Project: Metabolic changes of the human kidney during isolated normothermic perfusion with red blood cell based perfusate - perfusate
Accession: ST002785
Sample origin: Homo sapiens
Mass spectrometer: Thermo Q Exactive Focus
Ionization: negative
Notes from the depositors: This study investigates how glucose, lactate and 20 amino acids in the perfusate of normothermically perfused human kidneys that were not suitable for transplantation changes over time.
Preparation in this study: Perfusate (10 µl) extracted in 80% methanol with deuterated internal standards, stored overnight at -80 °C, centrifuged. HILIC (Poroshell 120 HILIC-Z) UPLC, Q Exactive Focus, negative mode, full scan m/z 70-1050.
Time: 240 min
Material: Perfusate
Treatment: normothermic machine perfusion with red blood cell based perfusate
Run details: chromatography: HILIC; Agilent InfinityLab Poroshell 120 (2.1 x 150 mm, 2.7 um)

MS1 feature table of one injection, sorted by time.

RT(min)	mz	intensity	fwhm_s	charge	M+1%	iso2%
12.77	79.957	3.3e4	8	-	-	-
12.77	140.976	8.7e4	3	-	-	-
12.77	396.911	4.5e4	7	-	-	-
12.77	125.993	3.5e4	3	-	-	-
12.78	157.994	6.6e4	18	-	-	-
12.78	232.915	5.9e4	7	-	-	-
12.78	190.955	5.5e4	8	-	-	-
12.78	142.065	4.0e4	3	-	-	-
12.78	117.929	1.6e5	6	-	-	-
12.78	134.865	6.5e4	3	-	-	-
12.78	658.774	5.1e4	9	-	-	-
12.79	220.944	5.4e4	13	-	-	-
12.79	118.969	3.5e4	3	-	-	-
12.79	499.873	3.5e4	3	-	-	-
12.79	78.959	2.8e5	6	-	-	-
12.79	99.033	4.0e4	18	-	-	-
12.79	143.072	3.7e4	3	-	-	-
12.80	228.931	2.0e5	16	-	-	-
12.80	198.965	1.5e5	17	-	-	-
12.80	157.087	1.1e5	36	-	-	-
12.80	217.003	7.3e4	10	-	-	-
12.80	174.907	5.8e4	9	-	-	-
12.80	256.905	3.3e4	15	-	-	-
12.81	314.908	2.1e5	38	-	-	-
12.81	164.978	1.3e5	32	-	-	-
12.81	452.064	6.0e4	15	-	-	-
12.81	451.889	4.9e4	2	-	-	-
12.81	88.040	9.5e4	17	-	-	-
12.81	194.410	5.5e4	4	-	-	-
12.81	175.005	4.7e4	9	-	-	-
12.81	119.947	3.3e4	4	-	-	-
12.81	131.035	3.1e4	3	-	-	-
12.82	141.053	1.2e5	5	-	-	-
12.82	390.063	8.7e4	19	-	-	-
12.82	140.980	8.6e4	8	-	-	-
12.82	175.007	6.2e4	6	-	-	-
12.82	143.071	5.8e4	8	-	-	-
12.82	152.035	5.2e4	12	-	-	-
12.82	376.906	5.1e4	2	-	-	-
12.82	138.999	4.4e4	3	-	-	-
12.82	250.939	3.5e4	5	-	-	-
12.82	86.000	5.1e4	3	-	-	-
12.82	227.101	3.9e4	2	-	-	-
12.82	96.986	3.4e4	2	-	-	-
12.83	236.971	3.0e4	3	-	-	-
12.83	356.904	2.8e4	3	-	-	-
12.83	182.988	1.6e5	24	-	-	-
12.83	369.084	1.4e5	34	-	-	-
12.84	188.939	2.3e5	24	-	-	-
12.84	298.905	5.8e4	9	-	-	-
12.84	119.000	4.9e4	12	-	-	-
12.84	214.910	3.5e4	2	-	-	-
12.84	122.967	2.9e4	3	-	-	-
12.84	115.007	2.6e5	6	-	-	-
12.84	82.003	9.9e4	5	-	-	-
12.84	254.961	4.4e4	19	-	-	-
12.85	174.896	2.1e5	3	-	-	-
12.86	98.967	6.2e4	23	-	-	-
12.86	344.319	5.8e4	6	-	-	-
12.86	127.996	4.0e4	8	-	-	-
12.86	486.019	3.7e4	2	-	-	-
12.86	147.049	3.5e4	6	-	-	-
12.86	311.168	3.3e4	5	-	-	-
12.86	197.013	7.9e4	15	-	-	-
12.86	305.875	7.3e4	27	-	-	-
12.86	293.175	4.6e4	8	-	-	-
12.86	231.023	3.7e4	4	-	-	-
12.86	138.999	3.1e4	9	-	-	-
12.86	128.980	3.0e4	5	-	-	-
12.87	132.868	9.0e4	22	-	-	-
12.87	193.911	5.9e4	8	-	-	-
12.87	162.978	4.5e4	4	-	-	-
12.87	252.933	3.4e4	3	-	-	-
12.87	718.793	3.0e4	2	-	-	-
12.87	308.060	1.5e5	30	-	-	-
12.87	196.862	5.8e4	2	-	-	-
12.87	142.245	4.0e4	5	-	-	-
12.87	834.734	3.2e4	2	-	-	-
12.87	371.063	2.8e4	1	-	-	-
12.88	243.135	3.2e4	7	-	-	-
12.88	96.986	2.9e4	9	-	-	-
12.89	325.184	2.8e4	3	-	-	-
12.89	119.070	5.2e4	12	-	-	-
12.89	137.996	5.0e4	24	-	-	-
12.90	76.979	4.7e4	7	-	-	-
12.90	304.078	2.9e4	6	-	-	-
12.90	117.019	1.0e5	29	-	-	-
12.90	392.042	7.7e4	8	-	-	-
12.90	196.865	6.4e4	9	-	-	-
12.90	681.968	5.1e4	10	-	-	-
12.90	210.088	2.9e4	3	-	-	-
12.91	111.947	4.8e4	9	-	-	-
12.91	119.001	4.4e4	12	-	-	-
12.91	178.980	3.9e4	7	-	-	-
12.92	229.119	8.6e4	14	-	-	-
12.92	178.963	5.1e4	9	-	-	-
12.92	143.034	3.9e4	16	-	-	-
12.92	187.072	3.9e4	9	-	-	-
12.92	130.060	3.4e4	2	-	-	-
12.92	116.962	3.0e4	8	-	-	-
12.93	134.973	1.4e5	26	-	-	-
12.93	659.987	6.1e4	2	-	-	-
12.93	414.086	3.1e4	2	-	-	-
12.93	197.014	5.3e4	6	-	-	-
12.94	214.910	3.9e4	5	-	-	-
12.94	140.970	2.0e5	3	-	-	-
12.94	166.022	1.9e5	22	-	-	-
12.94	466.013	1.3e5	27	-	-	-
12.94	115.003	5.4e4	12	-	-	-
12.94	158.969	4.9e4	27	-	-	-
12.94	174.040	4.4e4	10	-	-	-
12.94	132.030	4.0e4	10	-	-	-
12.94	446.028	2.9e4	2	-	-	-
12.95	370.060	1.7e5	31	-	-	-
12.95	570.848	1.6e5	31	-	-	-
12.95	291.895	1.1e5	159	-	-	-
12.95	189.077	9.4e4	12	-	-	-
12.95	165.951	7.6e4	11	-	-	-
12.95	161.071	3.5e4	4	-	-	-
12.95	166.957	2.9e4	5	-	-	-
12.95	150.002	2.8e4	10	-	-	-
12.95	139.080	2.8e4	10	-	-	-
12.95	157.050	1.4e5	33	-	-	-
12.95	196.863	5.1e4	5	-	-	-
12.95	293.926	3.8e4	16	-	-	-
12.95	249.986	3.4e4	5	-	-	-
12.95	172.088	3.1e4	3	-	-	-
12.95	315.254	2.9e4	7	-	-	-
12.96	186.077	1.1e5	15	-	-	-
12.96	162.041	9.2e4	7	-	-	-
12.96	131.035	3.2e4	8	-	-	-
12.96	526.830	2.8e4	5	-	-	-
12.97	115.007	2.4e5	4	-	-	-
12.97	357.103	1.4e5	8	-	-	-
12.97	239.016	1.4e5	4	-	-	-
12.97	205.071	6.9e4	6	-	-	-
12.97	254.371	4.4e4	19	-	-	-
12.97	173.045	4.0e4	9	-	-	-
12.97	347.002	3.1e4	9	-	-	-
12.97	161.045	2.4e5	16	-	-	-
12.97	247.990	2.1e5	4	-	-	-
12.97	235.953	6.9e4	5	-	-	-
12.97	171.066	3.4e4	5	-	-	-
12.97	311.168	3.3e4	13	-	-	-
12.98	76.979	4.4e4	6	-	-	-
12.98	284.919	3.1e4	9	-	-	-
12.99	133.014	1.9e5	14	-	-	-
12.99	163.024	1.2e5	10	-	-	-
12.99	138.019	7.1e4	49	-	-	-
12.99	140.982	3.6e4	4	-	-	-
12.99	161.108	3.5e4	42	-	-	-
12.99	177.040	1.5e5	13	-	-	-
12.99	133.077	1.0e5	61	-	-	-
12.99	190.035	8.1e4	11	-	-	-
12.99	138.936	3.4e4	10	-	-	-
12.99	188.057	3.2e4	3	-	-	-
13.00	149.009	6.7e4	10	-	-	-
13.00	605.955	3.7e4	4	-	-	-
13.00	768.790	3.1e4	15	-	-	-
13.00	169.011	3.0e4	4	-	-	-
13.00	93.981	3.0e4	7	-	-	-
13.00	172.901	7.8e4	112	-	-	-
13.00	308.900	2.8e4	22	-	-	-
13.01	115.007	2.7e5	5	-	-	-
13.01	290.107	4.4e4	8	-	-	-
13.01	189.040	3.3e4	3	-	-	-
13.02	343.994	5.4e4	8	-	-	-
13.02	290.088	2.9e4	7	-	-	-
13.02	162.049	2.8e4	3	-	-	-
13.02	205.035	1.6e5	12	-	-	-
13.02	158.046	7.9e4	25	-	-	-
13.02	90.028	4.5e4	86	-	-	-
13.02	353.010	4.0e4	6	-	-	-
13.02	201.123	3.8e4	13	-	-	-
13.02	306.875	3.7e4	7	-	-	-
13.02	160.061	3.7e4	4	-	-	-
13.03	140.987	7.4e4	32	-	-	-
13.03	486.021	3.6e4	11	-	-	-
13.03	114.056	3.3e4	22	-	-	-
13.03	287.397	5.2e4	7	-	-	-
13.03	270.062	5.2e4	9	-	-	-
13.03	209.030	4.6e4	3	-	-	-
13.04	125.900	3.7e4	8	-	-	-
13.05	172.088	3.7e4	4	-	-	-
13.05	169.086	2.9e4	27	-	-	-
13.05	122.033	4.6e4	20	-	-	-
13.05	79.957	2.9e4	5	-	-	-
13.06	548.866	2.2e5	60	-	-	-
13.06	154.015	3.4e4	18	-	-	-
13.07	272.933	1.2e5	59	-	-	-
13.08	193.023	6.9e4	16	-	-	-
13.08	134.895	5.0e4	13	-	-	-
13.08	128.951	3.6e4	12	-	-	-
13.08	176.656	3.3e4	17	-	-	-
13.09	111.009	8.3e4	22	-	-	-
13.09	162.982	1.3e5	2	-	-	-
13.09	162.893	2.8e4	15	-	-	-
13.09	151.026	2.8e4	9	-	-	-
13.10	119.000	4.8e4	4	-	-	-
13.10	156.893	4.4e4	3	-	-	-
